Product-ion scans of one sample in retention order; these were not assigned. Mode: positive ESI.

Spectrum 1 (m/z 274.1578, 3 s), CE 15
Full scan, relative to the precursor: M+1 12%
          m/z (Th)  RelativeIntensity
-------------------------------------
            85.042               56.7
            93.063               98.9
           103.048               55.7
           117.129               73.9
           120.071               70.5
           166.075               67.0
           178.108               52.3
           215.089               93.2
           234.081               68.2
           252.102              100.0

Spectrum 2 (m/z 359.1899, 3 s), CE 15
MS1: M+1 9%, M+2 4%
          m/z (Th)  RelativeIntensity
-------------------------------------
           123.074               27.7
           189.040               32.2
           218.105               26.3
           232.863               28.7
           236.111              100.0
           254.121               44.7
           282.111               54.0
           300.116               35.4
           300.122               68.3
           359.188               51.9

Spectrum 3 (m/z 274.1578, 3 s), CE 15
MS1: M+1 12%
          m/z (Th)  RelativeIntensity
-------------------------------------
            91.047               41.2
           148.067               52.9
           155.080               35.3
           157.089               61.2
           168.077               37.6
           189.044               45.9
           208.119               36.5
           234.112               45.9
           251.120               40.0
           252.102              100.0

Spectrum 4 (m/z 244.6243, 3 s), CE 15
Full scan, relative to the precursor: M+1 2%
          m/z (Th)  RelativeIntensity
-------------------------------------
            90.994               34.8
           108.011               37.5
           109.148               32.9
           137.173               83.9
           147.064               33.9
           164.051              100.0
           173.862               39.3
           189.043               30.3
           201.033               34.8
           206.071               64.3

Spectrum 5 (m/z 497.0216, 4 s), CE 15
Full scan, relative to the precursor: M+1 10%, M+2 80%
          m/z (Th)  RelativeIntensity
-------------------------------------
           101.064               46.8
           181.199               90.5
           223.135               51.6
           224.079              100.0
           287.871               49.2
           330.392               38.9
           352.746               46.0
           442.180               41.3
           487.752               58.7
           490.823               38.9

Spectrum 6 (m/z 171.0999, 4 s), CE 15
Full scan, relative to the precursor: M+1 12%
          m/z (Th)  RelativeIntensity
-------------------------------------
            96.075               36.0
           110.077              100.0
           125.097               77.5
           126.102               53.1
           171.101               34.7

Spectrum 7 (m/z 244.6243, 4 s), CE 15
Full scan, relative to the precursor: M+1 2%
          m/z (Th)  RelativeIntensity
-------------------------------------
            93.063               29.4
           112.067               51.0
           121.057               29.4
           126.081               76.5
           138.046              100.0
           149.050               82.4
           204.996               78.4
           216.018               45.1
           235.131               33.3

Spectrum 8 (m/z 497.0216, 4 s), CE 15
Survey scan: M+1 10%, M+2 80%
          m/z (Th)  RelativeIntensity
-------------------------------------
            70.066               25.5
            84.984               34.9
           189.040               36.8
           190.107               34.9
           281.704               47.2
           299.064               20.8
           321.052               25.5
           332.397               45.3
           436.155               17.9
           475.968              100.0

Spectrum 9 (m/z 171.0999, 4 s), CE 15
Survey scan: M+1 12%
          m/z (Th)  RelativeIntensity
-------------------------------------
            98.089               46.3
           108.073               23.1
           125.098              100.0
           171.097               28.6

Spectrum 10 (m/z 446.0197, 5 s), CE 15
          m/z (Th)  RelativeIntensity
-------------------------------------
           123.034               20.5
           125.968               19.0
           177.021               17.5
           178.110               16.9
           185.159               18.7
           222.130               46.9
           258.064               18.1
           362.149               15.7
           387.162               92.9
           388.147              100.0

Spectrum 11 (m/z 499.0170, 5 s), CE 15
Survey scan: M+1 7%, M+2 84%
          m/z (Th)  RelativeIntensity
-------------------------------------
           108.843               63.1
           189.043               63.1
           227.815              100.0
           259.203               41.7
           339.780               48.8
           342.728               75.0
           397.056               81.0
           408.134               63.1
           415.337               52.4
           444.171               48.8

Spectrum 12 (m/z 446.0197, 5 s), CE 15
          m/z (Th)  RelativeIntensity
-------------------------------------
            94.059                9.9
           165.079               18.0
           222.133               24.5
           224.074               13.0
           249.148               16.0
           387.165               44.3
           388.152              100.0
           389.144               10.3
           390.138               11.0
           390.153               12.0

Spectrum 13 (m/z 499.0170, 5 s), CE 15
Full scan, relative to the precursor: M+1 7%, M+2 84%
          m/z (Th)  RelativeIntensity
-------------------------------------
            93.860               21.4
           182.021               44.0
           183.966               73.8
           200.172               70.2
           241.747               75.0
           337.155               34.5
           369.293               42.8
           425.048               29.8
           440.135               71.4
           440.188              100.0

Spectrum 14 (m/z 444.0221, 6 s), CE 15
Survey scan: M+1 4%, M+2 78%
          m/z (Th)  RelativeIntensity
-------------------------------------
            72.055               19.5
           207.943               17.7
           215.880               24.3
           224.076               17.0
           383.828               34.9
           387.163               56.1
           388.149              100.0
           403.692               17.0
           420.081               27.6
           432.442               17.0

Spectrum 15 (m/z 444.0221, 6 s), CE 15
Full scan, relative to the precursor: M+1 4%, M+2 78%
          m/z (Th)  RelativeIntensity
-------------------------------------
           135.071               28.4
           193.120               17.2
           231.126               31.5
           260.288               27.1
           288.067               22.2
           386.230               57.4
           387.166               63.2
           388.140               19.6
           388.151              100.0
           389.150               17.8

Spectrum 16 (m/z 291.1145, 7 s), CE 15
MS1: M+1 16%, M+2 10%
          m/z (Th)  RelativeIntensity
-------------------------------------
            71.927               18.3
            84.076               33.8
           108.972               15.6
           109.050               25.1
           125.098              100.0
           138.046               20.7
           146.998               13.8
           163.123               19.5
           208.246               52.1
           213.052               14.7

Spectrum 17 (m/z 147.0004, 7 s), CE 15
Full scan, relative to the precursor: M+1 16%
          m/z (Th)  RelativeIntensity
-------------------------------------
            87.407               42.4
           138.870              100.0

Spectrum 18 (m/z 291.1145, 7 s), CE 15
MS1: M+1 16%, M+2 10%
          m/z (Th)  RelativeIntensity
-------------------------------------
            84.077               17.8
           110.092               12.2
           125.099              100.0
           171.099               38.9
           189.037               28.4
           216.058               17.2
           217.009               26.7
           221.918               30.6
           234.099               27.2
           291.116               60.1

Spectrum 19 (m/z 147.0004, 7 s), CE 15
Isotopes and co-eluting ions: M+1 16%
          m/z (Th)  RelativeIntensity
-------------------------------------
            70.654              100.0
           132.091              100.0

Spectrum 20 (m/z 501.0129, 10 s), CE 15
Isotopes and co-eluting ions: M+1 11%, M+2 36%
          m/z (Th)  RelativeIntensity
-------------------------------------
           178.135               42.8
           250.862               68.8
           256.173               37.7
           289.320              100.0
           311.022               61.7
           325.205               42.2
           326.089               33.8
           330.312               44.2
           382.811               42.2
           483.259               39.6

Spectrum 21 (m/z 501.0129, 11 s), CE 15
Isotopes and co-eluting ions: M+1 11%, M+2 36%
          m/z (Th)  RelativeIntensity
-------------------------------------
           121.095               68.6
           154.051               88.6
           189.044               85.7
           224.032               92.9
           241.958               94.3
           245.099               55.7
           259.100               45.7
           266.098               97.1
           271.005               47.1
           445.174              100.0

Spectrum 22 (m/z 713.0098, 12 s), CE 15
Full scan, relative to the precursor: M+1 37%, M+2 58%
          m/z (Th)  RelativeIntensity
-------------------------------------
           177.030               94.5
           179.027              100.0
           181.021               14.6
           181.026               16.6
           285.025               40.5
           287.022               27.5
           336.027               10.5
           338.024               51.1
           340.019               68.6
           342.020               10.5

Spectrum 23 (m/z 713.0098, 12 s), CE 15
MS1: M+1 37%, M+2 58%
          m/z (Th)  RelativeIntensity
-------------------------------------
           177.031               72.6
           179.026              100.0
           181.024               39.1
           283.024               18.2
           285.025               43.6
           287.020               17.9
           289.018                9.8
           338.023               53.8
           340.021               53.1
           393.021                9.9

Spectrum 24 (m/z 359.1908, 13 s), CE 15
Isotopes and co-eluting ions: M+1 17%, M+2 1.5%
          m/z (Th)  RelativeIntensity
-------------------------------------
           153.101               28.8
           214.846               39.5
           224.957               34.3
           236.110               52.6
           254.117              100.0
           264.809               30.8
           282.119               29.2
           283.111               29.9
           300.121               76.2
           359.186               29.7

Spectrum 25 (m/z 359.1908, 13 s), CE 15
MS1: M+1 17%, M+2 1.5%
          m/z (Th)  RelativeIntensity
-------------------------------------
           171.131               30.1
           224.078               20.4
           236.109              100.0
           254.120               55.6
           269.144               28.1
           282.111               43.7
           300.120               62.2
           310.313               30.7
           329.661               25.6
           359.187               98.1

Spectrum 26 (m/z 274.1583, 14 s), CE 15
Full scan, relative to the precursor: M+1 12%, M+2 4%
          m/z (Th)  RelativeIntensity
-------------------------------------
            71.011               67.1
           103.026               34.1
           134.845               31.7
           152.044               50.3
           164.163               34.1
           208.114               29.9
           232.849               37.1
           239.069               30.5
           252.104              100.0
           256.772               31.1

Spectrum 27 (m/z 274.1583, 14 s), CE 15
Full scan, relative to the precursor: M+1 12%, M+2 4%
          m/z (Th)  RelativeIntensity
-------------------------------------
           103.047               66.7
           105.059              100.0
           149.048               49.5
           167.061               62.8
           171.050               49.5
           176.092               63.8
           180.089               93.3
           243.745               56.2
           245.125               65.7
           252.103               55.2

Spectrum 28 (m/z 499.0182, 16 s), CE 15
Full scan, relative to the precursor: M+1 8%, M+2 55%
          m/z (Th)  RelativeIntensity
-------------------------------------
            58.948              100.0
            78.872               66.3
           102.096               53.1
           140.074               50.0
           154.140               52.1
           162.041               55.1
           164.182               67.3
           201.025               58.2
           306.956               57.1
           440.181               50.0

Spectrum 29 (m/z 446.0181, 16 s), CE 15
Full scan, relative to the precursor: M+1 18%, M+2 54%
          m/z (Th)  RelativeIntensity
-------------------------------------
           134.085               22.1
           137.060               35.7
           252.940               21.6
           295.230               38.5
           297.190               43.2
           304.286               25.8
           387.160              100.0
           388.145               77.7
           388.156               34.3
           389.150               28.3

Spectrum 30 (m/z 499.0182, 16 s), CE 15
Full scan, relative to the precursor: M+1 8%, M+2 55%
          m/z (Th)  RelativeIntensity
-------------------------------------
           143.173               51.0
           194.092               95.9
           205.870              100.0
           236.108               55.1
           287.019               38.8
           379.117               63.3
           394.825               44.9
           402.162               55.1
           440.173               36.7
           440.182               83.7

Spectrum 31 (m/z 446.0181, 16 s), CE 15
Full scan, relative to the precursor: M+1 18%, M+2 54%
          m/z (Th)  RelativeIntensity
-------------------------------------
            99.040               54.0
           112.068               51.7
           222.132              100.0
           268.136               37.8
           291.145               36.3
           363.233               40.1
           388.145               74.1
           396.738               74.9
           396.975               50.9
           443.660               39.4

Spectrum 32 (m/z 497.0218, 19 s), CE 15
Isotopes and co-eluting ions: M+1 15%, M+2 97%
          m/z (Th)  RelativeIntensity
-------------------------------------
            69.090               58.6
            82.983               34.7
           138.050               56.0
           144.989               49.3
           155.963              100.0
           190.025               36.0
           243.113               42.0
           301.115               59.3
           369.965               38.0
           412.350               42.0

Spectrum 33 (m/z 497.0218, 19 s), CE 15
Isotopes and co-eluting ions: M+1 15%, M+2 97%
          m/z (Th)  RelativeIntensity
-------------------------------------
           148.868               40.5
           176.192               32.2
           210.140              100.0
           297.303               33.3
           371.065               53.6
           383.731               57.1
           403.053               86.9
           435.116               46.4
           475.421               39.3
           494.460               33.3

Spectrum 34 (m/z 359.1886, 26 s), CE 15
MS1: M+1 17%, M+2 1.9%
          m/z (Th)  RelativeIntensity
-------------------------------------
            69.986               76.6
           108.882               95.1
           151.063               77.8
           186.029               85.2
           228.201               58.0
           236.108               82.7
           238.125              100.0
           270.063               61.7
           282.891               82.7
           334.736               77.8

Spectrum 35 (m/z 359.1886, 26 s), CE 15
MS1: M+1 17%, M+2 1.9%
          m/z (Th)  RelativeIntensity
-------------------------------------
           141.081               50.3
           151.011               45.5
           171.099               52.4
           190.112               34.5
           208.117               57.9
           234.294               64.2
           236.107              100.0
           300.121               35.9
           300.226               67.6
           359.188               64.2

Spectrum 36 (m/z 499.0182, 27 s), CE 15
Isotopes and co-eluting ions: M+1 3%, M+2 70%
          m/z (Th)  RelativeIntensity
-------------------------------------
           149.196               69.1
           157.980               75.5
           162.087               91.5
           176.219               97.9
           337.918               70.2
           344.832              100.0
           374.217               83.0
           409.660               74.5
           452.942               69.1
           486.995               67.0

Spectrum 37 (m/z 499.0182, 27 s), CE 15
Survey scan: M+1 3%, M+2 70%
          m/z (Th)  RelativeIntensity
-------------------------------------
           143.112               94.7
           153.995               48.2
           280.142               52.6
           296.282               64.0
           334.044               36.0
           354.768               36.8
           365.656               45.6
           442.868              100.0
           487.316               77.2
           495.572               75.4

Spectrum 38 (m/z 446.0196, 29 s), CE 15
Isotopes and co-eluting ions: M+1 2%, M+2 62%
          m/z (Th)  RelativeIntensity
-------------------------------------
           165.209               23.4
           206.092               24.0
           213.936               23.0
           222.134              100.0
           246.278               32.1
           295.001               32.8
           324.166               20.8
           387.162               26.2
           388.142               49.0
           388.149               61.5

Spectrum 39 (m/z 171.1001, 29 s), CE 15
          m/z (Th)  RelativeIntensity
-------------------------------------
            84.073               11.8
           125.098              100.0
           138.941               12.3
           146.912               11.4

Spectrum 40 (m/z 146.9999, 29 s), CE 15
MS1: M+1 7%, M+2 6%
          m/z (Th)  RelativeIntensity
-------------------------------------
           118.670               62.5
           127.349               51.1
           144.940              100.0

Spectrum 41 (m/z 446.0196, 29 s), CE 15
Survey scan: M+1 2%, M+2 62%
          m/z (Th)  RelativeIntensity
-------------------------------------
           171.136               17.5
           222.132               37.3
           259.206               23.1
           305.070               17.8
           331.855               15.9
           369.152               19.4
           387.161               83.1
           388.138               32.0
           388.145              100.0
           389.156               34.3

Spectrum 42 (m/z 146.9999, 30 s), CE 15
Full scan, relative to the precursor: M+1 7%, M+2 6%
          m/z (Th)  RelativeIntensity
-------------------------------------
            73.288              100.0
            79.179               75.9

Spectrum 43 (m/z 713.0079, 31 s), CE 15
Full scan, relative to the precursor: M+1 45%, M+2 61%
          m/z (Th)  RelativeIntensity
-------------------------------------
           177.030               60.8
           179.028              100.0
           181.023               36.2
           285.025               32.7
           287.021               41.0
           336.025               11.7
           338.024               51.3
           340.021               63.7
           342.018               15.6
           393.019               16.5

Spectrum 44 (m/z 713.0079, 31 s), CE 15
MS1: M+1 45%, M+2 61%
          m/z (Th)  RelativeIntensity
-------------------------------------
           177.031               42.0
           179.027              100.0
           181.025               37.2
           285.025               40.6
           287.022               22.0
           336.027               10.4
           338.024               47.5
           340.019               23.1
           340.026               15.2
           342.021               25.9

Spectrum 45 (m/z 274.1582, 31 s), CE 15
          m/z (Th)  RelativeIntensity
-------------------------------------
            61.998              100.0
           149.082               25.2
           172.084               33.8
           178.109               35.3
           190.042               36.0
           201.161               64.0
           229.214               30.2
           235.984               28.1
           242.089               43.9
           249.192               49.6

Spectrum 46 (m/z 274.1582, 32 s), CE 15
          m/z (Th)  RelativeIntensity
-------------------------------------
           160.015               44.4
           171.140               40.7
           206.102               49.5
           207.056               71.3
           209.047               64.8
           215.087               41.9
           215.092               35.0
           223.022               55.6
           231.163               31.5
           234.093              100.0

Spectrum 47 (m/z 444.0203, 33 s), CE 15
          m/z (Th)  RelativeIntensity
-------------------------------------
           119.077               41.2
           137.087               34.0
           142.129               46.3
           204.149               34.5
           222.131               51.1
           260.186               59.6
           335.861               57.4
           387.162               79.7
           388.149              100.0
           388.162               59.7

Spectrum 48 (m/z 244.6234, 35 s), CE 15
          m/z (Th)  RelativeIntensity
-------------------------------------
            60.002               20.7
            82.003               28.4
           138.138               22.0
           153.935               22.8
           184.046              100.0
           190.125               34.1
           217.077               56.1
           230.061               23.3
           231.805               25.9
           239.241               19.0

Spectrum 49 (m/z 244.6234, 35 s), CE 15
          m/z (Th)  RelativeIntensity
-------------------------------------
           110.052               68.3
           126.101               41.3
           149.015               41.0
           189.041               82.5
           192.969               50.8
           205.864               30.2
           207.012               31.7
           217.108               82.5
           232.097              100.0

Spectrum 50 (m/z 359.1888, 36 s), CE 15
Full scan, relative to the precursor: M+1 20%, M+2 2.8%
          m/z (Th)  RelativeIntensity
-------------------------------------
            95.079               37.5
           146.082               44.8
           209.930               36.0
           236.110               55.8
           237.114               36.9
           254.118               67.2
           282.118               60.9
           292.946               57.1
           300.120              100.0
           359.191               97.9

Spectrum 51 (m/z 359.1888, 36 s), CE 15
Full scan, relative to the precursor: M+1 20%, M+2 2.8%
          m/z (Th)  RelativeIntensity
-------------------------------------
           160.951               28.8
           186.224               28.4
           193.774               24.4
           221.885               24.0
           236.106               36.2
           236.113               57.3
           254.119               44.3
           282.112               36.1
           283.116               27.7
           300.120              100.0

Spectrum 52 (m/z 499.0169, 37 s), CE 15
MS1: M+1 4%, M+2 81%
          m/z (Th)  RelativeIntensity
-------------------------------------
           125.103               35.7
           190.947               46.6
           194.169               48.2
           253.017               40.4
           289.138               82.9
           297.091               70.5
           396.780               56.5
           399.716              100.0
           415.393               52.3
           452.491               41.5

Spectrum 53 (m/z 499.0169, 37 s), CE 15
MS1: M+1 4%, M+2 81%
          m/z (Th)  RelativeIntensity
-------------------------------------
           143.863               47.8
           156.949               23.9
           252.112               21.6
           284.890               64.9
           287.300               41.0
           302.342              100.0
           338.026               21.6
           400.161               76.1
           444.180               25.4
           474.410               23.9

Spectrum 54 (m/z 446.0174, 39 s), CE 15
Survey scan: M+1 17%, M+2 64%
          m/z (Th)  RelativeIntensity
-------------------------------------
            64.907               74.0
           182.233               68.2
           222.128               59.1
           249.138               69.5
           336.799               61.7
           338.058               67.5
           387.165              100.0
           388.146               95.2
           405.748               78.6
           434.182               74.7

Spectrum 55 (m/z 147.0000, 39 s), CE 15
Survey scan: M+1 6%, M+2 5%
          m/z (Th)  RelativeIntensity
-------------------------------------
           119.232              100.0

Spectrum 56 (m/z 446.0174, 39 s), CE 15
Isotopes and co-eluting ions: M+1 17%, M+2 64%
          m/z (Th)  RelativeIntensity
-------------------------------------
           164.095               15.4
           187.195               16.4
           189.197               15.2
           204.126               14.2
           222.128               16.0
           222.135               13.1
           387.162              100.0
           387.173               12.8
           388.150               28.2
           389.146               11.7

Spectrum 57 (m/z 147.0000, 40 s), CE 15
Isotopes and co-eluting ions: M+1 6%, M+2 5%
          m/z (Th)  RelativeIntensity
-------------------------------------
            99.525              100.0
           117.368               58.6

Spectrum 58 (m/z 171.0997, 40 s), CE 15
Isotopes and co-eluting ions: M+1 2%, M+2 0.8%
          m/z (Th)  RelativeIntensity
-------------------------------------
            53.960               22.3
            55.067               17.9
           101.098               10.0
           125.075               11.9
           125.099              100.0
           126.099               18.9
           135.829               18.4
           138.050               18.9
           152.104                9.5
           169.122               26.9

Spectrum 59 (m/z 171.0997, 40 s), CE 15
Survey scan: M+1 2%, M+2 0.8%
          m/z (Th)  RelativeIntensity
-------------------------------------
            57.055               78.9
            74.090               33.4
           125.098              100.0
           126.116               26.3
           154.154               83.6

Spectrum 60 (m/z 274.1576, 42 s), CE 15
          m/z (Th)  RelativeIntensity
-------------------------------------
           135.007               38.5
           169.941               45.5
           174.225               37.8
           178.135               39.9
           193.784               62.3
           195.993               51.8
           211.239               71.3
           225.245               52.4
           228.055              100.0
           234.093               37.1

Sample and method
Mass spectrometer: Waters SYNAPT G2-S
